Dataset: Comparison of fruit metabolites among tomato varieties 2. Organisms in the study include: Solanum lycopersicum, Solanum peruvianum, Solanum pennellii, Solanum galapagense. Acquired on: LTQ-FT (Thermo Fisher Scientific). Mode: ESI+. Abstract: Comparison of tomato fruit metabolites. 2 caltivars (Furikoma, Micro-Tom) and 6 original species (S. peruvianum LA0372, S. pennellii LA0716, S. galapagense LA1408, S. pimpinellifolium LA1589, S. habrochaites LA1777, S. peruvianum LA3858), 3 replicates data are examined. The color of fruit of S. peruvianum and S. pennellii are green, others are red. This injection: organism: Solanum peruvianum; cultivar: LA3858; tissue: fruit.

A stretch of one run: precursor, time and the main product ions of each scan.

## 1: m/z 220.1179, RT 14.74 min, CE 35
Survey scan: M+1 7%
202.099 999
90.055 435
184.198 268
174.178 54
116.056 50

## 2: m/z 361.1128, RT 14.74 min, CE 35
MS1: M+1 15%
343.090 999
344.087 773
199.028 759
351.708 436
211.153 389
230.133 382
328.227 291
238.167 288
352.735 261
338.838 243
326.232 227
239.105 210
316.151 185
210.227 181
317.075 169
193.201 163
213.022 144
325.048 144

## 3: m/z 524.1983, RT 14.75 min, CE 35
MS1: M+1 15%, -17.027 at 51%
344.818 999
248.959 487
182.995 420
165.118 306
291.074 233
231.140 219
308.870 216
325.149 134
273.062 95
344.209 82
362.071 49
326.990 42
506.588 41
289.101 31

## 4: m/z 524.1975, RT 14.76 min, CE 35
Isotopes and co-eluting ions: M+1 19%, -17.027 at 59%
344.942 999
182.983 482
249.023 438
165.041 270
324.971 248
291.060 240
308.920 233
231.041 186
344.236 148
273.134 95
225.080 55
326.953 51
362.212 40

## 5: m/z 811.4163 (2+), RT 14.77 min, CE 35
736.970 999
680.231 370
680.987 139
1165.595 136
722.777 121
666.382 115
788.311 100
1164.646 69
1066.493 61
737.985 55
789.033 54
1166.547 54
1222.567 53
793.792 53
802.175 48
728.121 38
1221.549 37

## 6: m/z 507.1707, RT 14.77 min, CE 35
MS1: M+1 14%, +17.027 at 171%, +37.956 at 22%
489.229 999
345.069 895
477.011 874
250.213 859
445.181 682
309.117 490
497.558 481
283.032 432
478.378 418
428.205 376
498.914 370
456.896 355
310.109 354
498.243 350
490.273 343
452.333 311
387.033 309
211.143 287

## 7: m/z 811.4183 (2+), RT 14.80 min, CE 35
736.921 999
680.253 409
788.544 192
723.008 163
680.982 145
1165.543 133
666.526 117
1164.636 83
794.009 77
1222.518 56
737.860 53
1066.410 52
1166.480 51
793.261 38
802.066 37

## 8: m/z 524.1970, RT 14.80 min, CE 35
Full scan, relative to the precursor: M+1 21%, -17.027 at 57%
344.852 999
249.051 574
183.010 550
165.092 326
309.015 323
291.058 269
231.023 239
325.021 229
344.235 141
273.152 129
327.092 102
362.143 53
162.985 45
506.019 43
506.680 42
254.987 36
488.780 33
485.500 33

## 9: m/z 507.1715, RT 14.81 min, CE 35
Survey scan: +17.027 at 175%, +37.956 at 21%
498.006 999
433.349 732
489.008 652
476.320 604
249.954 538
417.051 472
309.286 365
463.306 364
418.458 350
482.759 334
282.989 315
484.322 242
469.483 236
447.113 234
324.926 221
421.470 219
395.057 211
442.234 204

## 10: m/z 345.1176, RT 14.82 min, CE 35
169.048 999
211.192 955
309.099 587
277.035 365
327.161 338
335.981 207
253.056 172
113.096 124
273.335 120
325.900 109
256.039 108
280.811 106
233.283 106
291.160 93
197.100 88
288.952 88
319.076 86
300.083 84

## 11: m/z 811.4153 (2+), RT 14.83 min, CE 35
736.770 999
680.370 750
788.539 281
737.410 259
1165.571 183
666.206 156
722.903 140
1164.653 98
794.098 92
1066.475 80
1222.471 80
793.250 62
727.997 62
738.016 53
681.353 48
1166.574 43
666.974 43
995.496 37

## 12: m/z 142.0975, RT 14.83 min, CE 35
98.100 999
124.093 544
114.093 235
60.052 80
113.076 33

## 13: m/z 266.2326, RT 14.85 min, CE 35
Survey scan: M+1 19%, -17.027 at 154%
257.811 999
222.103 548
238.007 323
248.184 225
202.075 177
165.008 154
249.187 104
223.197 97
184.210 94
159.024 42
166.048 40
177.122 38
167.106 30

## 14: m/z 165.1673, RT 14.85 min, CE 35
144.069 999
147.192 515
152.997 493
123.104 433
109.139 360
57.052 300
58.090 279
150.140 253
103.098 220
137.073 130
75.073 73
141.848 68
132.126 67
116.949 57
99.094 50
118.974 32

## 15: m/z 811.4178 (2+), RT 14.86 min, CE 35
736.924 999
680.203 366
1165.502 157
788.300 121
680.820 119
722.763 104
666.165 99
793.578 74
788.949 73
1066.454 62
1166.473 60
1164.478 57
1222.509 55
681.453 52
728.107 50
1065.471 42
794.459 40
737.898 38

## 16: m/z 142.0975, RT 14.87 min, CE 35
98.005 999
124.041 459
114.110 229
125.134 134
100.046 115
109.986 39

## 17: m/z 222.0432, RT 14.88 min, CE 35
203.956 999
176.013 626
174.034 586
152.193 125

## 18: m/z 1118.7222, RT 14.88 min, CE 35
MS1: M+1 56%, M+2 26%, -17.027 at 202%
918.748 999
851.682 628

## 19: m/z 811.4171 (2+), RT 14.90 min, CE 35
736.825 999
680.345 610
737.517 257
788.468 206
1165.486 156
723.043 137
666.641 133
793.707 102
1164.482 83
728.260 72
1066.504 71
1222.571 67
1166.510 50
995.509 47
681.406 46
1065.475 37
802.138 35
1221.617 32

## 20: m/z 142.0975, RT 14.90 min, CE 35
98.027 999
124.114 424
125.057 225
114.078 199
83.976 52

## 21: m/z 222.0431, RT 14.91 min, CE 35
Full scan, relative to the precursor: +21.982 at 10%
203.911 999
176.029 556
174.066 500
152.157 110

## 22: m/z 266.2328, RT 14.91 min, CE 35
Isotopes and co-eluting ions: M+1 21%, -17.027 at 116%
123.094 999
164.982 404
237.986 361
222.230 335
258.273 212
201.991 199
249.198 100
248.209 75
166.062 66
223.235 62
124.076 62
167.007 33
175.019 33
195.014 31

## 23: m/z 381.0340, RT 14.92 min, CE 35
312.985 999
311.968 326

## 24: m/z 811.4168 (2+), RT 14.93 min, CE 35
736.966 999
680.462 394
788.373 156
1165.528 137
722.971 129
666.499 124
793.745 99
679.782 85
1164.539 77
1066.512 72
1222.563 70
789.043 58
1166.590 54
728.108 52
737.971 33
1065.518 32

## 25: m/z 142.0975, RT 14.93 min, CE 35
97.986 999
124.138 323
114.034 178
96.100 125
125.078 109
96.952 82

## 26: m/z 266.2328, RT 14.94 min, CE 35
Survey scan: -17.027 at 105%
123.047 999
184.205 534
165.021 485
222.209 80
238.048 63
249.227 61
248.092 35
202.030 32

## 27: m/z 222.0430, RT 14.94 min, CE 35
203.979 999
176.115 598
174.110 529
152.122 302

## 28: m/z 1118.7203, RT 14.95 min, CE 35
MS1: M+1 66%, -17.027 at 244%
989.319 999
1099.940 123

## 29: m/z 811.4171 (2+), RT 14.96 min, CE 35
737.063 999
680.356 649
788.530 228
736.435 203
1165.507 199
722.992 184
666.479 151
1164.496 86
793.988 86
1222.502 73
1066.411 67
728.158 63
793.271 48
1166.566 46
995.404 45
631.076 45
681.416 41
1065.342 36

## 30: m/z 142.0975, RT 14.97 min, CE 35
98.107 999
124.032 406
60.093 242
125.106 225
114.130 182
107.115 89
97.087 57

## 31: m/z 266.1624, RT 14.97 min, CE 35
123.058 999
184.128 426
165.188 419
249.076 71
222.148 69
237.911 50

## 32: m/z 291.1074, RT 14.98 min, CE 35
129.100 999
255.215 92
273.220 72
272.219 66
237.237 55
254.131 33
217.264 31

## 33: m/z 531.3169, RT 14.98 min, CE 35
514.266 999
293.199 840
367.241 495
222.215 360
457.241 349
474.306 161
221.172 82
513.147 60
236.214 47
165.194 36
515.220 35

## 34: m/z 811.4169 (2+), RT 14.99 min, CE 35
736.989 999
680.420 442
1165.549 157
788.313 143
666.199 107
722.837 93
793.760 85
736.335 82
649.112 76
737.863 73
1164.590 70
631.163 66
1222.482 60
1066.547 58
667.085 53
788.976 51
1166.522 47
1065.545 44

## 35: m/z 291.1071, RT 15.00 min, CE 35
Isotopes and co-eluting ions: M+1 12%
129.093 999
255.198 81
237.255 61

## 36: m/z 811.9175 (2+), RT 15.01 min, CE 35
737.466 999
680.736 530
736.656 337
649.134 245
631.141 207
788.854 201
1166.441 131
666.578 128
679.982 121
1165.518 104
723.544 101
794.097 93
648.299 87
722.905 84
789.588 79
681.570 79
728.505 72
802.613 71

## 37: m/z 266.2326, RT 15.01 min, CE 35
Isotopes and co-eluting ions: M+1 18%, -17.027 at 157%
123.065 999
165.037 510
184.145 419
238.029 124
222.086 107
202.049 77
249.137 58
163.130 37
248.055 36

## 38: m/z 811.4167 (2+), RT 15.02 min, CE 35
736.734 999
680.224 483
737.500 364
649.179 240
788.505 217
680.869 175
1165.513 174
666.085 126
793.556 111
722.904 102
631.188 93
1066.562 74
648.180 69
1164.581 66
1221.705 60
1222.499 55
1166.571 51
1065.626 51

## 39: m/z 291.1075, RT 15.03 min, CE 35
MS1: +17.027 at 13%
129.141 999
255.124 321
237.160 275
273.210 72

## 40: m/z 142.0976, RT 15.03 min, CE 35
98.082 999
124.154 402
114.075 170
115.103 39
96.071 38
104.094 31

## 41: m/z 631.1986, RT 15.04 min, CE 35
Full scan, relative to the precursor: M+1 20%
469.086 999
307.163 297
612.897 55

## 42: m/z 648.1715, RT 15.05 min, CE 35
630.082 999
612.147 404
486.140 401
501.038 155
594.150 113
527.996 112
576.070 102
468.091 66
483.077 64
264.152 49
519.024 46
393.074 37
357.191 36
447.079 33

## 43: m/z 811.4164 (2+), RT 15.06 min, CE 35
737.037 999
680.346 612
736.405 209
788.529 208
649.220 200
1165.542 197
722.970 147
793.554 128
666.212 121
1164.494 98
1222.531 87
1166.562 63
648.284 61
737.907 57
1066.435 56
728.516 54
631.111 51
727.850 45

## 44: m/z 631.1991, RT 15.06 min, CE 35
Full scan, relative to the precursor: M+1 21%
469.140 999
307.258 228
555.864 39

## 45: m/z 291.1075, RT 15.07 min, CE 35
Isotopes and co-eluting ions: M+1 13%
129.059 999
255.181 860
237.266 689
273.227 318
175.138 92
217.247 54
218.168 49
245.159 48
177.168 41

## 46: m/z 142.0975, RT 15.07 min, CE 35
97.943 999
124.100 902
114.029 230
125.100 65

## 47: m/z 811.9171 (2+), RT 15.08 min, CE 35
737.481 999
680.932 530
736.723 416
788.986 277
649.165 275
680.157 231
1166.529 159
723.441 153
666.720 112
794.063 102
722.763 101
1165.506 101
648.216 100
1067.490 73
1223.570 64
728.486 56
1066.551 48
1167.602 48

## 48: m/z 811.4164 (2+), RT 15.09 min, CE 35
736.784 999
680.243 513
737.515 388
788.481 166
1165.565 157
723.056 128
680.941 123
1164.771 104
793.826 87
1066.583 87
649.176 78
666.235 74
1166.533 64
1065.568 63
666.921 48
728.349 47
308.376 39
1221.721 38

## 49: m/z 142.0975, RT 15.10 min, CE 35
124.154 999
98.068 414
114.133 127
101.122 31

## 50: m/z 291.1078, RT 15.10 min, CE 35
129.102 999
255.210 789
237.142 650
273.029 514
175.172 151
245.116 123
282.266 115
217.147 85
218.156 82
231.202 49
177.014 44
264.260 43
247.059 42
210.189 38
101.110 34
235.037 33

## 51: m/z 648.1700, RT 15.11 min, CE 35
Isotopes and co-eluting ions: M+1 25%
630.034 999
486.147 354
612.171 270
501.105 109
594.038 64
467.974 60
528.144 51
576.073 49
264.065 42
483.036 35
357.183 35
519.132 32

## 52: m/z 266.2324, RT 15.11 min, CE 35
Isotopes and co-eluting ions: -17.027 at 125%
237.999 999
201.915 481
222.201 362
123.144 232
258.289 197
184.143 109
165.115 107
166.174 106
248.258 93
223.071 84
239.025 81
251.110 79
249.168 74
167.082 63
184.844 42
220.126 38
174.073 35

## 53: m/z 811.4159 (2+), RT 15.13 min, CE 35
736.779 999
680.245 541
737.481 349
788.508 214
1165.518 207
666.519 156
680.962 147
793.510 134
722.805 124
1164.587 81
1066.498 78
728.031 77
665.908 73
1222.561 65
1166.553 65
723.430 51
802.162 49
1065.434 44

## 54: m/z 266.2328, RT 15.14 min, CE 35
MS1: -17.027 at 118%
238.069 999
201.957 629
222.199 338
123.037 281
223.121 132
165.165 111
167.041 105
166.067 105
184.132 104
173.994 68
248.252 62
124.077 57
249.234 50
163.113 47
227.751 43
138.022 41
195.124 31

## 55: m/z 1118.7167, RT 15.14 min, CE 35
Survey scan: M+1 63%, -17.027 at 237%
1082.183 999
986.974 817
864.163 539
383.325 401
1045.164 332
468.422 231

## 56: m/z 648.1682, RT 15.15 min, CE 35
630.074 999
486.088 407
612.117 191
501.043 125
594.082 54
527.996 47
576.072 47
468.167 45
483.242 43
573.231 41
519.092 39
264.093 30

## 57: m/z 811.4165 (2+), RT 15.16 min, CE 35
736.728 999
680.228 537
737.362 407
1165.523 197
681.000 161
788.354 154
666.275 133
794.075 120
722.751 105
789.108 79
1066.465 76
1164.497 75
1222.505 71
723.594 62
1223.636 61
1166.530 55
1221.694 50
727.776 47

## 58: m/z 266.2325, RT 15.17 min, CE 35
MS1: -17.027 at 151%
237.956 999
202.048 521
222.107 400
123.106 117
195.091 114
166.015 110
248.965 108
248.135 104
174.061 82
238.951 72
167.022 67
163.066 54
203.086 48
224.077 48
253.285 38
235.090 32
222.995 31
221.197 30

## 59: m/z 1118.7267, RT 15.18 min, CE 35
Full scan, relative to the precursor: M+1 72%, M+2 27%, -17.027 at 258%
716.209 999
666.603 938
682.389 735
1100.784 470
1082.977 390
967.900 249
1005.677 233
839.484 169

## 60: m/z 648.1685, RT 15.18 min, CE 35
630.056 999
486.103 356
612.106 241
501.031 139
576.096 52
593.975 46
519.089 41
468.135 34

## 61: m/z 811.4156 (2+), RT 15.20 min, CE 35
736.770 999
680.222 492
737.496 352
788.507 218
1165.492 200
722.825 170
680.955 168
666.307 118
793.637 108
1222.539 97
1066.443 88
802.076 78
1166.596 68
1164.477 68
1065.397 57
723.632 50
1067.493 35
995.441 32

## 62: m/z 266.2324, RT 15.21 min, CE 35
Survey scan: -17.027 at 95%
238.027 999
202.088 557
222.217 263
165.984 110
223.184 100
167.090 99
248.213 82
123.087 61
203.195 59
239.130 54
138.023 54
165.184 51
249.143 50
173.942 48
195.065 34
221.134 34
184.098 31

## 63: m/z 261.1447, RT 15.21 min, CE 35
243.136 999
155.124 87

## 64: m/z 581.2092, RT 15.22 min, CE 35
549.170 999
407.086 468
369.372 431
538.173 363
367.389 357
448.928 355
549.894 354
563.367 338
558.995 294
558.051 294
554.286 291
531.767 271
536.981 239
551.897 239
520.562 225
572.004 223
539.121 210
474.391 197

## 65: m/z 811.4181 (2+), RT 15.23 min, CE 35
736.756 999
680.469 573
737.532 358
788.507 242
1165.505 197
722.840 146
679.781 111
666.145 109
1164.520 104
793.711 98
1222.504 84
1066.474 81
1166.478 67
666.886 64
1065.531 57
723.735 43
728.427 39
681.442 37

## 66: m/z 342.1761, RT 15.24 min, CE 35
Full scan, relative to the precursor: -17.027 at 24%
162.954 999
180.096 576
117.130 297
324.305 174
274.080 138
325.041 122
127.171 98

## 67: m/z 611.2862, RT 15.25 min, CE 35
450.257 999
399.302 789
398.346 672
449.223 640
579.265 456
397.256 329
448.243 152
195.035 135
437.356 114
438.334 109
370.243 102
196.028 90
367.324 82
369.266 79
237.202 70
366.202 65
593.271 55
236.231 51

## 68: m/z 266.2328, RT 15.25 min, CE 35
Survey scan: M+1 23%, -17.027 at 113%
237.968 999
201.983 582
222.223 439
249.236 322
166.020 118
123.157 116
220.065 102
167.152 62
174.085 55
239.030 52
220.995 52
164.840 51
184.186 49
206.029 45
195.078 38
230.104 38
259.918 36
138.125 34

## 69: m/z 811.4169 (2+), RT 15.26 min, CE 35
736.741 999
680.251 510
737.400 424
788.524 217
1165.539 207
680.982 195
722.825 132
666.237 107
793.374 82
1066.536 76
723.566 67
1164.493 66
1222.531 64
794.097 54
1166.676 53
728.585 52
1065.444 49
666.980 45

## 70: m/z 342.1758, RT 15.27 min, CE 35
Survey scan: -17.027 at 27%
162.951 999
180.096 616
273.991 150
324.919 136
324.263 117
127.149 88

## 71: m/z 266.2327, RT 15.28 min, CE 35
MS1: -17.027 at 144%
237.946 999
202.066 382
222.147 255
258.260 195
166.091 90
239.050 88
174.081 57
167.122 47
245.898 46
123.144 43
249.067 39

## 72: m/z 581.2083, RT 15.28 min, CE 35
368.220 999
548.795 931
563.184 742
552.784 422
369.152 413
550.710 410
367.130 373
481.908 360
305.999 356
549.481 347
546.467 287
448.266 280
226.280 265
571.613 260
543.753 235
449.011 229
457.318 188
242.113 181

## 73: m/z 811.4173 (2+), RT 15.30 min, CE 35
736.976 999
680.664 415
788.539 188
1165.497 176
723.018 136
736.267 131
793.672 127
679.940 116
666.269 112
1066.501 81
1222.542 72
1164.558 67
737.902 64
1166.479 57
728.574 48
1221.607 39
995.464 37
994.515 34

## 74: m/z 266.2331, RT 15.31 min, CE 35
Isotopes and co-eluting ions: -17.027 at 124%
237.980 999
202.008 526
222.129 357
258.288 174
248.973 125
166.122 110
223.188 104
123.145 101
247.974 95
234.140 92
174.097 85
181.905 75
203.161 73
239.157 72
221.171 66
167.137 53
85.968 33
225.007 31
